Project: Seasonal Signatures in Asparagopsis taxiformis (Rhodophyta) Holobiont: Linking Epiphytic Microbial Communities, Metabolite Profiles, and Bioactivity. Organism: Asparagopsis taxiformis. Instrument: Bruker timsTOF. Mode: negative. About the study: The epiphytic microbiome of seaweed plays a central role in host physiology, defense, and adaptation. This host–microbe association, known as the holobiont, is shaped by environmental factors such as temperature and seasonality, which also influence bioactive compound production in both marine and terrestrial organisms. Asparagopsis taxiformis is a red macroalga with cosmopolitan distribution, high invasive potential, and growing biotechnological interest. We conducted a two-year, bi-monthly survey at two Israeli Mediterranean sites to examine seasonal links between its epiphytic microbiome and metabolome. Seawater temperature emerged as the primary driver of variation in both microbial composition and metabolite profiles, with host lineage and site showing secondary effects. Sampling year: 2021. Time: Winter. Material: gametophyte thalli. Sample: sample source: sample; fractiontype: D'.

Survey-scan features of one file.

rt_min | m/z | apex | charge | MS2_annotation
0.44 | 224.9231 | 1.4e4 | - |
0.44 | 180.8423 | 1.4e4 | - |
0.44 | 222.9251 | 1.3e4 | - |
0.44 | 258.9286 | 5.2e3 | - |
0.44 | 118.9986 | 2.4e3 | - |
0.47 | 247.9795 | 7.1e4 | - |
0.47 | 222.9075 | 6.0e4 | - |
0.47 | 220.9095 | 5.9e4 | - |
0.47 | 199.9930 | 5.4e4 | - |
0.47 | 201.9911 | 5.3e4 | - |
0.47 | 281.9174 | 3.8e4 | - |
0.47 | 284.7336 | 2.0e4 | - |
0.47 | 279.9192 | 1.9e4 | - |
0.47 | 142.9173 | 1.9e4 | - |
0.47 | 286.7322 | 1.8e4 | - |
0.47 | 283.9154 | 1.8e4 | - |
0.47 | 327.9054 | 1.8e4 | - |
0.47 | 140.9193 | 1.5e4 | - |
0.47 | 276.7996 | 1.2e4 | - |
0.47 | 194.9123 | 1.2e4 | - |
0.47 | 115.0037 | 1.1e4 | - |
0.47 | 176.9598 | 9.3e3 | - |
0.47 | 104.9750 | 7.9e3 | - |
0.47 | 196.8892 | 7.9e3 | - |
0.47 | 288.7298 | 6.2e3 | - |
0.47 | 200.8666 | 5.9e3 | - |
0.47 | 226.8311 | 5.7e3 | - |
0.47 | 198.8683 | 4.6e3 | - |
0.47 | 240.9179 | 3.7e3 | - |
0.50 | 172.8432 | 1.2e7 | 1 |
0.50 | 170.8451 | 5.9e6 | 1 |
0.50 | 216.8331 | 2.9e6 | 1 |
0.50 | 214.8351 | 1.4e6 | 1 |
0.50 | 126.9051 | 1.2e6 | - |
0.50 | 262.8388 | 1.4e5 | 1 |
0.50 | 182.8251 | 8.0e4 | - |
0.50 | 380.7144 | 7.9e4 | - |
0.50 | 128.8934 | 7.3e4 | - |
0.50 | 260.8408 | 6.7e4 | - |
0.50 | 129.0558 | 6.1e4 | - |
0.50 | 348.7545 | 4.9e4 | - |
0.50 | 350.7525 | 4.6e4 | - |
0.50 | 244.8282 | 4.2e4 | - |
0.50 | 180.8272 | 4.1e4 | - |
0.50 | 184.8230 | 3.7e4 | - |
0.50 | 204.9144 | 3.2e4 | - |
0.50 | 206.9124 | 3.2e4 | - |
0.50 | 268.8281 | 3.0e4 | - |
0.50 | 160.8431 | 2.4e4 | - |
0.50 | 148.9244 | 2.2e4 | - |
0.50 | 220.8299 | 2.2e4 | - |
0.50 | 242.8302 | 2.2e4 | - |
0.50 | 228.8136 | 2.1e4 | - |
0.50 | 150.9224 | 2.0e4 | - |
0.50 | 230.8114 | 2.0e4 | - |
0.50 | 346.7569 | 2.0e4 | - |
0.50 | 130.8907 | 1.8e4 | - |
0.50 | 266.8302 | 1.6e4 | - |
0.50 | 352.7504 | 1.5e4 | - |
0.50 | 270.8263 | 1.5e4 | - |
0.50 | 218.8485 | 1.3e4 | - |
0.50 | 466.7672 | 1.3e4 | - |
0.50 | 268.8956 | 1.2e4 | - |
0.50 | 162.8411 | 1.2e4 | - |
0.50 | 158.8452 | 1.2e4 | - |
0.50 | 192.9143 | 1.2e4 | - |
0.50 | 342.7652 | 1.1e4 | - |
0.50 | 324.8150 | 1.0e4 | - |
0.50 | 131.0715 | 7.6e3 | - |
0.50 | 198.8870 | 7.3e3 | - |
0.50 | 468.7656 | 6.7e3 | - |
0.50 | 364.7486 | 6.4e3 | - |
0.50 | 464.7692 | 6.3e3 | - |
0.50 | 284.8222 | 6.0e3 | - |
0.50 | 322.7381 | 5.8e3 | - |
0.50 | 326.8135 | 5.4e3 | - |
0.50 | 240.8730 | 4.9e3 | - |
0.50 | 304.8050 | 4.8e3 | - |
0.50 | 202.8983 | 4.4e3 | - |
0.50 | 224.8774 | 4.1e3 | - |
0.50 | 204.8969 | 4.0e3 | - |
0.50 | 320.8439 | 3.6e3 | - |
0.50 | 190.8972 | 3.6e3 | - |
0.50 | 192.8951 | 3.5e3 | - |
0.50 | 344.7802 | 3.0e3 | - |
0.53 | 179.0386 | 4.7e4 | - |
0.53 | 324.7544 | 4.7e4 | - |
0.53 | 326.7525 | 4.6e4 | - |
0.53 | 181.0542 | 3.6e4 | - |
0.53 | 366.7648 | 2.8e4 | - |
0.53 | 418.7809 | 2.7e4 | - |
0.53 | 420.7789 | 2.6e4 | - |
0.53 | 368.7628 | 2.4e4 | - |
0.53 | 322.7565 | 1.8e4 | - |
0.53 | 246.8258 | 1.8e4 | - |
0.53 | 318.7414 | 1.7e4 | - |
0.53 | 320.7394 | 1.6e4 | - |
0.53 | 328.7504 | 1.5e4 | - |
0.53 | 256.8259 | 1.1e4 | - |
0.53 | 370.7608 | 9.1e3 | - |
0.53 | 422.7772 | 9.0e3 | - |
0.53 | 364.7667 | 8.8e3 | - |
0.53 | 416.7829 | 8.1e3 | - |
0.53 | 258.8238 | 6.6e3 | - |
0.53 | 316.7437 | 5.9e3 | - |
0.53 | 254.8279 | 5.8e3 | - |
0.53 | 302.8338 | 4.9e3 | - |
0.53 | 340.7498 | 4.0e3 | - |
0.53 | 228.8331 | 3.6e3 | - |
0.53 | 400.7710 | 3.0e3 | - |
0.53 | 346.7794 | 2.9e3 | - |
0.53 | 222.8188 | 2.6e3 | - |
0.56 | 344.7403 | 1.1e4 | - |
0.56 | 350.7346 | 1.1e4 | - |
0.56 | 120.9097 | 6.5e3 | - |
0.56 | 118.9118 | 6.2e3 | - |
0.58 | 346.7383 | 3.3e4 | 1 |
0.75 | 360.8202 | 3.2e3 | - |
0.78 | 261.8381 | 2.5e3 | - |
0.78 | 294.9045 | 2.4e3 | - |
0.80 | 214.8940 | 4.8e3 | - |
0.80 | 112.9869 | 4.2e3 | - |
0.81 | 212.8965 | 3.6e3 | - |
0.85 | 334.8969 | 2.9e3 | - |
0.87 | 309.8239 | 4.6e3 | - |
0.90 | 258.8438 | 2.1e4 | - |
0.92 | 256.8459 | 1.2e4 | - |
0.97 | 228.9322 | 3.9e3 | - |
1.00 | 188.9396 | 7.2e3 | - |
1.14 | 201.0257 | 3.5e3 | - |
1.45 | 222.9152 | 4.9e3 | - |
1.60 | 217.0033 | 1.4e4 | 1 |
1.60 | 174.9926 | 2.9e3 | - |
1.97 | 156.9433 | 2.6e3 | - |
3.91 | 141.0170 | 4.2e3 | - |
4.03 | 288.8875 | 2.6e3 | - |
4.23 | 418.6784 | 3.3e3 | - |
4.30 | 420.1879 | 4.2e3 | - |
4.37 | 292.7646 | 6.2e3 | - |
4.44 | 290.7666 | 2.5e3 | - |
4.51 | 294.7626 | 6.1e3 | - |
4.59 | 438.7306 | 2.4e3 | - |
4.73 | 179.0351 | 4.4e3 | - |
4.76 | 394.8514 | 3.5e3 | - |
4.80 | 320.7593 | 4.7e3 | - |
4.82 | 322.7575 | 4.6e3 | - |
4.82 | 242.1761 | 2.5e3 | - |
4.87 | 330.7208 | 2.6e3 | - |
4.88 | 328.7231 | 4.8e3 | - |
4.88 | 326.7253 | 4.3e3 | - |
4.92 | 162.9013 | 2.6e3 | - |
5.14 | 184.8229 | 4.6e3 | - |
5.14 | 164.8992 | 2.4e3 | - |
5.16 | 182.8250 | 8.1e3 | - |
5.16 | 180.8270 | 4.9e3 | - |
5.18 | 368.6769 | 1.2e4 | - |
5.23 | 372.6728 | 7.1e4 | - |
5.23 | 376.6688 | 1.1e4 | - |
5.25 | 374.6707 | 4.5e4 | - |
5.25 | 158.8451 | 2.8e4 | - |
5.25 | 162.8410 | 2.7e4 | - |
5.27 | 160.8431 | 5.9e4 | - |
5.27 | 500.7496 | 2.7e3 | - |
5.29 | 370.6748 | 4.8e4 | 1 |
5.29 | 239.0778 | 1.8e4 | 1 |
5.29 | 498.7514 | 2.7e3 | - |
5.35 | 261.0597 | 3.8e3 | - |
5.35 | 373.6764 | 2.7e3 | - |
5.40 | 221.0672 | 2.6e3 | - |
5.42 | 418.1997 | 1.0e5 | 1 |
5.42 | 440.1818 | 8.0e3 | 1 |
5.42 | 498.1263 | 5.3e3 | 1 |
5.42 | 424.7334 | 5.0e3 | - |
5.42 | 422.7353 | 4.7e3 | - |
5.42 | 480.1743 | 3.5e3 | - |
5.46 | 157.1234 | 4.8e3 | - |
5.48 | 293.1761 | 1.2e5 | 1 | C17H25O4-
5.48 | 236.1056 | 3.8e4 | 1 |
5.48 | 221.1546 | 2.4e4 | 1 |
5.48 | 220.1471 | 9.3e3 | - |
5.48 | 315.1582 | 8.0e3 | - |
5.48 | 355.1505 | 4.4e3 | - |
5.48 | 461.1147 | 3.5e3 | - |
5.48 | 527.0871 | 2.5e3 | - |
5.53 | 164.0719 | 2.4e3 | - |
5.54 | 494.5923 | 5.7e3 | - |
5.54 | 309.1711 | 2.8e3 | - |
5.56 | 492.5941 | 6.1e3 | - |
5.56 | 490.5960 | 3.1e3 | - |
5.56 | 496.5901 | 3.0e3 | - |
5.66 | 420.6761 | 2.6e3 | - |
5.68 | 400.6680 | 1.8e4 | - |
5.68 | 418.6782 | 3.5e3 | - |
5.68 | 416.6805 | 2.8e3 | - |
5.70 | 398.6702 | 1.2e4 | - |
5.70 | 402.6661 | 1.0e4 | - |
5.70 | 172.8432 | 3.9e3 | - |
5.70 | 396.6725 | 3.6e3 | - |
5.70 | 404.6637 | 2.8e3 | - |
5.72 | 328.8801 | 3.8e3 | - |
5.72 | 402.8770 | 2.5e3 | - |
5.74 | 530.5738 | 4.5e3 | - |
5.74 | 532.5718 | 4.1e3 | - |
5.74 | 528.5752 | 2.8e3 | - |
5.77 | 540.5803 | 4.5e3 | - |
5.77 | 538.5827 | 3.6e3 | - |
5.77 | 542.5787 | 3.1e3 | - |
5.82 | 219.1393 | 9.4e3 | - |
5.86 | 151.1132 | 3.1e3 | - |
5.86 | 446.6565 | 2.4e3 | - |
5.91 | 542.6572 | 3.1e3 | - |
5.93 | 544.6554 | 4.2e3 | - |
5.93 | 456.8349 | 2.6e3 | - |
5.96 | 494.8140 | 1.1e4 | - |
5.96 | 496.8125 | 5.4e3 | - |
5.96 | 492.8157 | 5.3e3 | - |
5.98 | 660.4995 | 7.5e3 | - |
5.98 | 658.5023 | 6.2e3 | 1 |
5.98 | 664.4967 | 2.5e3 | - |
6.00 | 347.8869 | 2.6e3 | - |
6.05 | 400.8684 | 1.5e4 | - |
6.05 | 565.6925 | 5.0e3 | - |
6.05 | 239.1289 | 4.5e3 | - |
6.05 | 563.6949 | 4.0e3 | - |
6.05 | 567.6911 | 3.2e3 | - |
6.07 | 195.1391 | 1.4e4 | - |
6.07 | 312.9146 | 7.1e3 | - |
6.07 | 194.9061 | 3.1e3 | - |
6.09 | 171.1394 | 4.9e3 | - |
6.10 | 144.9756 | 4.4e3 | - |
6.12 | 209.1548 | 4.1e3 | - |
6.14 | 660.4997 | 7.3e3 | - |
6.14 | 662.4973 | 5.3e3 | - |
6.14 | 350.8706 | 4.2e3 | - |
6.14 | 244.9063 | 3.3e3 | - |
6.14 | 572.5026 | 3.1e3 | - |
6.17 | 496.8290 | 5.4e3 | - |
6.17 | 498.8265 | 3.2e3 | - |
6.17 | 494.8301 | 2.7e3 | - |
6.19 | 440.8608 | 6.1e3 | - |
6.19 | 519.9264 | 5.0e3 | - |
6.19 | 521.9248 | 2.5e3 | - |
6.23 | 460.6714 | 7.7e3 | - |
6.23 | 206.1554 | 5.6e3 | - |
6.23 | 458.6735 | 5.5e3 | - |
6.23 | 462.6689 | 4.8e3 | - |
6.26 | 324.9084 | 2.3e4 | 1 |
6.26 | 206.9502 | 1.2e4 | - |
6.26 | 204.9135 | 4.3e3 | - |
6.26 | 277.1448 | 4.1e3 | - |
6.26 | 372.1181 | 2.6e3 | - |
6.29 | 326.9064 | 4.5e4 | 1 |
6.29 | 235.1217 | 3.2e4 | 1 |
6.29 | 221.1547 | 1.9e4 | 1 |
6.29 | 292.1921 | 1.2e4 | - |
6.29 | 310.8782 | 3.7e3 | - |
6.29 | 352.2129 | 3.1e3 | - |
6.29 | 420.1044 | 2.7e3 | - |
6.31 | 506.8328 | 4.2e3 | - |
6.33 | 277.1814 | 1.3e4 | 1 |
6.33 | 162.9603 | 3.8e3 | - |
6.35 | 521.9406 | 3.2e3 | - |
6.35 | 223.0285 | 2.9e3 | - |
6.37 | 228.9322 | 1.8e4 | - |
6.38 | 294.9043 | 1.4e4 | - |
6.38 | 416.8421 | 3.7e3 | - |
6.38 | 778.4067 | 2.7e3 | - |
6.40 | 188.9396 | 2.8e4 | - |
6.40 | 334.8967 | 1.7e4 | - |
6.40 | 100.9858 | 5.4e3 | - |
6.42 | 270.9429 | 2.6e3 | - |
6.43 | 228.8133 | 3.2e3 | - |
6.43 | 612.7972 | 2.4e3 | - |
6.47 | 223.1343 | 1.3e4 | - | C13H19O3-
6.47 | 276.7994 | 9.5e3 | - |
6.47 | 589.0316 | 3.5e3 | - |
6.49 | 579.6542 | 3.5e4 | 1 |
6.49 | 577.6564 | 2.3e4 | 1 |
6.49 | 583.6499 | 7.8e3 | - |
6.49 | 575.6583 | 5.5e3 | - |
6.49 | 499.7277 | 4.2e3 | - |
6.49 | 497.7301 | 4.1e3 | - |
6.49 | 674.5170 | 3.3e3 | - |
6.49 | 672.5180 | 2.7e3 | - |
6.51 | 277.1845 | 1.3e4 | 1 |
6.51 | 230.8113 | 2.8e3 | - |
6.53 | 457.9465 | 9.8e3 | 1 |
6.53 | 533.8879 | 5.3e3 | - |
6.53 | 531.8895 | 2.6e3 | - |
6.55 | 455.9488 | 4.8e3 | - |
6.55 | 535.8861 | 2.7e3 | - |
6.61 | 185.1911 | 7.2e3 | - |
6.61 | 257.1762 | 6.0e3 | - |
6.61 | 183.1754 | 4.2e3 | - |
6.63 | 475.9573 | 3.0e3 | - |
6.66 | 445.1868 | 5.8e4 | 1 |
6.66 | 328.9221 | 3.8e4 | 1 |
6.66 | 326.9242 | 1.9e4 | 1 |
6.66 | 771.3389 | 1.8e4 | 1 |
6.66 | 265.1086 | 1.6e4 | 1 |
6.66 | 145.0507 | 1.0e4 | - |
6.66 | 425.1577 | 9.1e3 | - |
6.66 | 371.0727 | 6.1e3 | - |
6.66 | 431.1715 | 5.7e3 | - |
6.66 | 115.0402 | 4.2e3 | - |
6.66 | 469.1479 | 2.8e3 | - |
6.66 | 421.1421 | 2.8e3 | - |
6.68 | 265.1483 | 1.4e4 | - |
6.70 | 385.1658 | 5.3e3 | 1 |
6.70 | 513.0782 | 3.7e3 | - |
6.70 | 535.9034 | 3.1e3 | - |
6.72 | 297.1533 | 4.5e3 | - |
6.74 | 539.7083 | 3.6e3 | - |
6.74 | 543.7035 | 3.2e3 | - |
6.75 | 291.2004 | 1.0e4 | - |
6.75 | 440.8610 | 5.6e3 | - |
6.75 | 541.7061 | 4.4e3 | - |
6.75 | 380.8628 | 2.5e3 | - |
6.77 | 166.9576 | 2.4e3 | - |
6.81 | 216.8332 | 1.4e4 | - |
6.81 | 214.8352 | 5.9e3 | - |
6.81 | 218.8314 | 5.7e3 | - |
6.81 | 164.9195 | 5.0e3 | - |
6.81 | 166.9175 | 4.4e3 | - |
6.81 | 750.9062 | 3.1e3 | - |
6.83 | 211.1342 | 7.4e4 | 1 | C12H19O3-
6.83 | 167.1442 | 2.2e4 | 1 |
6.83 | 154.0637 | 1.4e4 | - |
6.83 | 301.2024 | 3.8e3 | - |
6.83 | 323.1501 | 3.3e3 | - |
6.87 | 594.9639 | 5.0e3 | - |
6.89 | 359.1872 | 2.7e3 | - |
6.91 | 311.1693 | 2.6e4 | 1 |
6.93 | 122.9677 | 1.0e4 | - |
6.93 | 433.2600 | 4.6e3 | - |
6.93 | 612.7975 | 2.4e3 | - |
6.97 | 309.1745 | 9.5e3 | - |
6.97 | 385.1768 | 2.7e3 | - |
6.98 | 538.5827 | 6.7e3 | - |
6.98 | 540.5802 | 6.3e3 | - |
6.98 | 300.8371 | 5.3e3 | - |
6.98 | 536.5843 | 3.1e3 | - |
6.98 | 302.8343 | 3.0e3 | - |
6.98 | 542.5777 | 3.0e3 | - |
7.00 | 556.0206 | 1.1e4 | 1 |
7.00 | 305.2161 | 7.8e3 | 1 |
7.00 | 554.0226 | 6.4e3 | - |
7.00 | 244.8283 | 2.5e3 | - |
7.02 | 274.1818 | 5.4e3 | - |
7.06 | 199.1707 | 3.9e4 | 1 |
7.06 | 140.9783 | 3.9e3 | - |
7.08 | 353.2006 | 4.9e3 | - |
7.13 | 467.1067 | 5.6e3 | - |
7.13 | 213.2225 | 4.1e3 | - |
7.13 | 285.2073 | 2.6e3 | - |
7.15 | 558.0352 | 5.7e3 | - |
7.15 | 556.0362 | 3.4e3 | - |
7.15 | 560.0339 | 3.3e3 | - |
7.17 | 325.1847 | 2.7e4 | 1 |
7.17 | 378.7470 | 2.1e4 | - |
7.17 | 618.4904 | 2.1e4 | - |
7.17 | 380.7448 | 2.0e4 | - |
7.17 | 616.4924 | 1.6e4 | - |
7.17 | 620.4882 | 1.5e4 | - |
7.17 | 376.7492 | 7.8e3 | - |
7.17 | 622.4861 | 6.7e3 | - |
7.17 | 614.4948 | 6.2e3 | - |
7.19 | 382.7426 | 7.0e3 | - |
7.22 | 293.1788 | 1.3e4 | 1 |
7.25 | 343.1917 | 1.7e4 | 1 |
7.25 | 221.1552 | 5.3e3 | - |
7.25 | 319.2318 | 3.3e3 | - |
7.25 | 144.9756 | 2.5e3 | - |
7.27 | 290.8167 | 4.6e3 | - |
7.27 | 194.9061 | 2.9e3 | - |
7.29 | 292.8144 | 4.0e3 | - |
7.31 | 352.8632 | 2.8e3 | - |
7.40 | 339.2006 | 2.2e4 | 1 |
7.43 | 225.1863 | 7.2e3 | - |
7.45 | 653.3016 | 5.8e3 | 1 |
7.49 | 337.2065 | 5.6e3 | - |
7.52 | 126.9051 | 1.6e5 | - |
7.52 | 276.7998 | 6.0e3 | - |
7.54 | 213.1864 | 4.1e3 | - |
7.61 | 299.2593 | 3.8e3 | - |
7.62 | 381.2324 | 4.0e3 | - |
7.64 | 473.2830 | 1.7e4 | 1 |
7.68 | 460.6713 | 3.1e3 | - |
7.71 | 315.1969 | 2.3e3 | - |
7.73 | 321.2110 | 3.3e3 | - |
7.76 | 768.8716 | 2.6e3 | - |
7.78 | 299.2023 | 8.3e3 | 1 |
7.87 | 233.1551 | 3.2e4 | 1 |
7.91 | 239.2020 | 1.1e4 | - |
7.93 | 273.1498 | 3.6e3 | - |
7.98 | 255.2333 | 5.4e4 | 1 |
7.98 | 611.0964 | 9.2e3 | - |
7.98 | 637.1202 | 5.6e3 | - |
7.98 | 593.1301 | 2.5e3 | - |
8.01 | 301.2175 | 3.0e3 | - |
